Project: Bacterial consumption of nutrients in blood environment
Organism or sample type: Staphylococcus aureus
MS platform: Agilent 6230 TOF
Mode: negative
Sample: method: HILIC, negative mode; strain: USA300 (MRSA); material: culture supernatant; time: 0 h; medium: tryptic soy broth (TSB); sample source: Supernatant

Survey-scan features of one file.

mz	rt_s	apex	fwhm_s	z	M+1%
363.106	193	1.6e5	17	1	18
134.893	194	5.0e5	39	1	12
217.030	195	1.7e5	15	1	10
242.050	196	6.2e4	18	-	-
265.131	198	1.4e5	20	-	-
601.215	200	6.4e4	23	1	32
537.061	203	6.0e4	22	1	16
439.085	208	4.1e5	21	1	15
580.101	210	6.3e4	19	-	-
781.200	211	1.3e5	15	1	30
751.211	211	6.1e4	13	1	32
387.113	212	5.2e5	18	1	16
719.201	212	5.2e5	16	1	28
683.224	212	2.0e5	13	1	29
634.256	212	5.8e4	17	1	37
377.085	213	2.6e6	24	-	-
455.100	213	2.3e5	22	1	16
478.086	213	8.6e4	19	1	20
379.084	214	9.7e5	25	-	-
378.088	217	4.0e5	24	-	-
380.087	217	1.4e5	23	-	-
404.104	218	2.5e5	25	1	15
328.116	221	9.8e4	11	-	-
399.153	225	6.2e4	10	-	-
381.095	225	6.1e4	26	-	-
523.251	231	1.0e6	20	1	28
332.058	233	1.1e5	12	-	-
381.122	234	5.8e4	9	-	-
545.281	235	2.2e5	11	1	29
417.111	235	6.6e4	11	-	-
480.151	239	6.0e4	29	1	26
349.161	240	8.5e4	10	-	-
539.138	240	5.8e4	15	1	24
385.137	241	1.5e5	10	-	-
387.132	241	6.3e4	11	-	-
242.050	244	1.7e5	32	1	10
277.069	246	3.7e5	11	1	12
215.032	247	1.3e6	29	1	8
267.128	247	2.1e5	36	-	-
304.089	247	9.2e4	11	-	-
